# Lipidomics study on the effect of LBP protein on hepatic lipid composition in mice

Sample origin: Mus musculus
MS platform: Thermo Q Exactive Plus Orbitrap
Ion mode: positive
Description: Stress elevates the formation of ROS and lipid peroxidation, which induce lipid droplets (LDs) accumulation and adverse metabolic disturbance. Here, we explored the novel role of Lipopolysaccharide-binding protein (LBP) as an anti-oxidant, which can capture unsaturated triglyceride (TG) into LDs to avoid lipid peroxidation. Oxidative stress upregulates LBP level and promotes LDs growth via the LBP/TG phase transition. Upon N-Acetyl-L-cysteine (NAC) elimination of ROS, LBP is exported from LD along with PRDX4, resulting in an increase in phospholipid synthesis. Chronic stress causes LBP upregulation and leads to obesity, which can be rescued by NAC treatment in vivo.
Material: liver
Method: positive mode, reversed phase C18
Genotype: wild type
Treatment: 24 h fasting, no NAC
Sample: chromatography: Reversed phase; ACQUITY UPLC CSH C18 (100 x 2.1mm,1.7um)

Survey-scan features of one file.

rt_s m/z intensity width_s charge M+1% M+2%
874 463.429 1.3e6 5 - - -
874 231.210 7.7e5 6 - - -
874 217.107 6.3e5 55 - - -
874 954.772 6.1e5 22 - - -
874 836.541 5.6e5 19 - - -
875 990.809 7.4e5 9 - - -
876 834.716 2.2e6 9 1 51 -
876 1438.971 8.3e5 20 1 121 49
877 1040.769 8.3e6 5 1 72 31
877 945.693 7.3e6 6 1 69 23
877 664.660 7.1e6 6 1 45 -
877 646.649 2.5e6 6 1 49 -
877 961.667 2.4e6 6 1 69 24
877 895.735 2.3e6 12 - - -
877 1024.832 1.8e6 6 1 61 -
877 1010.820 8.6e5 5 1 84 -
877 235.181 7.8e5 5 - - -
877 855.738 7.5e5 14 - - -
879 652.660 1.4e7 6 1 44 12
879 1464.988 4.4e6 20 1 83 -
879 860.732 3.3e6 6 1 67 -
879 828.666 6.9e5 5 - - -
879 952.737 6.3e5 6 1 55 -
879 391.283 5.7e5 30 - - -
879 831.645 5.5e5 6 - - -
879 985.766 5.2e5 10 - - -
880 826.691 3.8e6 8 1 67 16
880 919.679 3.0e6 6 1 68 -
880 1018.784 2.5e6 6 1 70 -
880 995.710 1.9e6 6 1 72 -
880 902.723 1.5e6 9 1 66 -
880 1016.769 1.4e6 5 1 88 -
880 986.777 1.3e6 8 1 92 -
880 1488.987 1.1e6 13 1 83 -
880 906.717 9.8e5 6 - - -
880 935.651 9.7e5 8 1 72 -
880 1011.684 7.7e5 6 - - -
880 883.721 6.1e5 7 - - -
881 819.646 6.1e6 13 1 59 18
881 910.745 2.1e6 10 - - -
